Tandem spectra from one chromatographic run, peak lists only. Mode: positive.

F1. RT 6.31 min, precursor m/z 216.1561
198.149: 6.6,
176.014: 90.8,
158.003: 83.6,
152.997: 7.6,
148.019: 31.4,
143.015: 7.0,
135.117: 15.2,
131.930: 9.0,
130.009: 8.3,
125.003: 100.0,
116.977: 61.4,
106.992: 77.7,
97.008: 11.5,
69.070: 23.8

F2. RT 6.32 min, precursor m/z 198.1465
176.014: 39.3,
158.004: 32.5,
152.998: 6.3,
148.019: 34.1,
143.014: 5.7,
139.018: 5.2,
131.974: 5.7,
125.003: 100.0,
116.976: 70.8,
113.964: 9.8,
106.992: 94.9,
97.008: 21.2,
78.997: 7.3,
72.986: 5.3

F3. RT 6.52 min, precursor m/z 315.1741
315.178: 100.0,
277.180: 4.0,
275.161: 11.1,
275.055: 3.4,
263.112: 4.7,
245.960: 3.5,
226.075: 4.8,
224.933: 3.9,
221.120: 3.4,
206.068: 3.7,
109.102: 5.4,
85.066: 3.4,
81.071: 5.3,
71.086: 3.4

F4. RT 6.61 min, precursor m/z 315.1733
315.178: 100.0,
277.179: 3.6,
275.161: 12.1,
258.087: 3.2,
257.104: 4.5,
255.157: 8.1,
252.925: 7.0,
221.114: 3.7,
169.103: 3.3,
135.081: 3.4,
123.087: 3.8,
95.055: 3.3,
91.057: 3.9,
67.055: 3.8

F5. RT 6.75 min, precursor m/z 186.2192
186.222: 100.0,
162.007: 5.3,
143.998: 8.2,
138.992: 14.5,
125.985: 4.2,
123.117: 4.8,
93.071: 5.3,
84.959: 12.0,
81.070: 4.4,
71.086: 6.8,
69.070: 4.3,
67.055: 3.5,
57.070: 9.8,
46.065: 22.2

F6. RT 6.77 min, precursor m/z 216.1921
176.013: 77.4,
158.003: 100.0,
148.019: 35.2,
133.928: 10.2,
130.007: 12.1,
125.003: 94.6,
116.977: 69.5,
106.992: 74.8,
97.102: 15.9,
97.008: 15.2,
83.086: 13.6,
78.997: 11.9,
69.070: 14.0,
55.054: 24.1

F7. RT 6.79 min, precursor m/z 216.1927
176.014: 100.0,
158.003: 83.5,
148.019: 41.6,
125.002: 90.4,
121.101: 13.0,
116.976: 57.2,
106.992: 69.1,
97.102: 23.5,
97.008: 18.7,
95.086: 13.2,
83.086: 29.2,
69.070: 15.9,
57.070: 14.7,
55.054: 24.2

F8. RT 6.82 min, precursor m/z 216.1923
176.014: 75.6,
166.028: 12.5,
158.003: 93.3,
152.997: 10.9,
148.018: 35.9,
131.931: 10.2,
125.003: 96.4,
116.976: 79.1,
106.992: 100.0,
97.008: 13.3,
95.086: 10.9,
83.086: 31.9,
69.070: 16.2,
55.054: 21.0

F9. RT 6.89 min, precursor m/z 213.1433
167.951: 39.6,
167.082: 60.6,
162.007: 23.4,
158.078: 73.9,
150.014: 27.0,
149.942: 33.1,
138.991: 59.3,
131.930: 47.2,
131.062: 23.1,
128.951: 32.0,
84.960: 100.0,
81.071: 27.3,
69.070: 21.3,
45.034: 30.4

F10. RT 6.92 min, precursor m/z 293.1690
293.173: 44.8,
251.087: 11.0,
233.078: 14.7,
204.929: 15.4,
195.137: 15.4,
182.992: 17.8,
166.996: 32.7,
157.050: 100.0,
148.984: 15.1,
129.018: 12.4,
115.038: 12.7,
81.070: 10.6,
57.070: 21.0,
57.033: 12.6

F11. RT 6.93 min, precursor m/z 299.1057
279.084: 27.0,
277.122: 11.1,
260.173: 14.0,
259.168: 100.0,
236.953: 10.0,
217.101: 11.7,
194.990: 27.4,
178.055: 11.8,
176.979: 14.5,
164.980: 9.6,
109.102: 9.9,
91.055: 9.6,
57.071: 10.4,
46.065: 17.2

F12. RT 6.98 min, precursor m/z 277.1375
257.968: 27.9,
252.960: 16.2,
238.141: 17.2,
234.951: 100.0,
231.935: 12.6,
216.941: 25.3,
213.924: 36.0,
198.931: 31.4,
195.913: 12.1,
182.989: 13.6,
149.023: 59.0,
123.116: 13.6,
81.070: 13.1,
69.070: 21.7

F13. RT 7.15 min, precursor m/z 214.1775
176.014: 29.2,
167.083: 35.1,
158.077: 48.6,
158.003: 51.4,
125.003: 47.8,
116.976: 39.9,
109.102: 25.9,
106.992: 30.5,
95.086: 100.0,
84.960: 48.9,
81.070: 60.3,
69.070: 25.0,
67.055: 39.3,
55.054: 25.1

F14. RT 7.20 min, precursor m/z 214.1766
176.015: 73.5,
167.083: 53.3,
158.078: 100.0,
158.003: 52.6,
148.019: 48.2,
138.992: 43.8,
131.931: 45.3,
125.003: 64.8,
116.976: 38.5,
106.992: 54.5,
95.086: 76.9,
84.960: 62.0,
81.071: 44.7,
69.070: 40.1

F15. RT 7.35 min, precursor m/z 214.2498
214.253: 100.0,
176.013: 29.9,
167.083: 21.4,
158.077: 28.4,
158.002: 14.0,
149.072: 13.3,
140.067: 18.8,
131.930: 15.3,
131.062: 10.7,
125.003: 22.3,
106.992: 15.6,
84.960: 13.9,
57.070: 19.5,
46.066: 13.1

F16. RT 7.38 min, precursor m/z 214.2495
176.014: 55.6,
167.951: 38.4,
167.082: 61.1,
162.008: 32.0,
158.078: 100.0,
158.004: 52.4,
150.015: 30.2,
140.067: 70.4,
131.062: 53.6,
125.003: 54.2,
116.976: 48.0,
106.992: 56.8,
84.960: 48.4,
57.070: 34.8

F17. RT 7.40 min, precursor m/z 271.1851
271.188: 100.0,
207.173: 10.9,
175.146: 13.0,
158.963: 10.5,
149.132: 13.0,
146.962: 16.4,
128.951: 14.8,
121.101: 24.7,
119.085: 13.4,
109.101: 15.7,
107.085: 17.2,
93.069: 12.3,
81.070: 23.2,
55.054: 13.5

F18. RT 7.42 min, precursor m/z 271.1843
271.188: 100.0,
251.108: 18.5,
213.165: 10.9,
176.971: 10.0,
163.148: 12.0,
161.133: 10.2,
147.117: 10.4,
135.118: 10.5,
133.102: 15.0,
123.116: 13.3,
121.101: 10.9,
109.101: 10.9,
107.085: 14.4,
81.070: 32.7

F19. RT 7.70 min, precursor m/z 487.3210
448.351: 22.4,
447.345: 100.0,
180.106: 23.8,
177.111: 34.9,
173.098: 19.6,
158.092: 19.3,
147.101: 74.2,
133.086: 30.1,
103.076: 87.9,
89.060: 39.6,
73.065: 19.6,
73.029: 19.5,
59.049: 81.1,
45.034: 29.9

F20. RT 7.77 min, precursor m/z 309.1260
296.107: 49.5,
295.135: 42.1,
295.105: 82.5,
277.094: 56.6,
255.096: 100.0,
246.093: 36.5,
238.917: 71.0,
196.078: 47.7,
184.885: 69.5,
157.061: 37.6,
140.017: 55.3,
128.107: 41.9,
105.072: 46.2,
57.070: 67.0

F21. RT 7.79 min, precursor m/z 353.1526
353.157: 100.0,
337.102: 4.7,
329.118: 5.1,
327.119: 5.1,
308.902: 3.7,
295.104: 3.7,
194.992: 13.4,
182.989: 19.8,
176.980: 14.4,
168.991: 6.9,
166.996: 6.9,
164.978: 5.9,
148.983: 5.1,
146.971: 3.5

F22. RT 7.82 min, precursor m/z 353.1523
337.105: 31.4,
329.117: 33.4,
218.006: 27.3,
194.990: 100.0,
187.001: 18.9,
182.990: 44.8,
176.980: 55.1,
168.991: 45.2,
166.995: 46.8,
164.978: 16.5,
148.984: 26.9,
81.070: 22.2,
57.070: 22.8,
46.065: 20.4

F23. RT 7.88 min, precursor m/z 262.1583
219.120: 5.6,
204.128: 15.1,
203.125: 100.0,
201.110: 5.8,
129.069: 4.7,
117.070: 13.9,
91.055: 21.6,
81.071: 4.1,
79.021: 14.6,
61.010: 5.7

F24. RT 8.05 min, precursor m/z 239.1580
203.125: 53.8,
161.132: 26.8,
159.117: 31.5,
157.061: 48.6,
149.023: 100.0,
121.101: 42.7,
119.084: 27.1,
109.101: 28.0,
105.071: 26.0,
95.085: 26.9,
93.070: 35.4,
81.069: 27.6,
69.070: 38.3,
57.069: 31.0

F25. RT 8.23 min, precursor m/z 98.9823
98.984: 100.0,
80.974: 26.6,
60.044: 4.3,
59.049: 1.9,
56.965: 1.8

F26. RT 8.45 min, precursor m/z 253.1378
181.122: 16.7,
149.132: 13.6,
145.101: 15.5,
131.001: 12.7,
121.102: 22.8,
109.101: 18.4,
107.085: 14.2,
98.985: 100.0,
93.070: 13.1,
84.960: 15.2,
83.085: 17.7,
81.070: 18.0,
59.049: 16.4,
57.070: 36.7

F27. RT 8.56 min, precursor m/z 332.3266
241.272: 16.8,
240.269: 83.2,
116.995: 6.6,
98.984: 100.0,
92.058: 9.1,
91.055: 93.7,
58.065: 21.8

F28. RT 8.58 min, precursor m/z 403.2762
403.282: 100.0,
385.271: 4.1,
285.221: 3.7,
283.262: 3.8,
267.211: 2.5,
245.189: 2.5,
227.180: 10.1,
211.148: 1.9,
171.116: 3.1,
159.116: 2.6,
157.102: 2.6,
145.101: 2.3,
69.069: 1.5,
59.049: 1.7

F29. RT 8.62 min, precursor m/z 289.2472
243.174: 24.8,
227.200: 51.1,
149.133: 28.9,
135.117: 35.1,
133.101: 37.8,
123.117: 27.6,
109.101: 61.9,
107.086: 32.6,
106.086: 100.0,
98.985: 27.6,
95.086: 97.1,
88.076: 75.7,
81.070: 73.0,
69.070: 39.1

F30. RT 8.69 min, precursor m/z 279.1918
264.173: 32.5,
237.152: 31.9,
219.175: 100.0,
213.923: 54.4,
171.137: 26.3,
149.096: 46.2,
149.024: 72.1,
119.085: 27.6,
107.085: 46.7,
95.085: 38.8,
93.068: 33.9,
81.071: 30.0,
69.070: 60.6,
57.070: 92.6

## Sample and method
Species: Taonia atomaria
Instrument: LCMS q-TOF
Extract: methanol surface dip (5 s)
Material: thallus surface
Dataset: Taonia atomaria intrathallE project LCMS pos
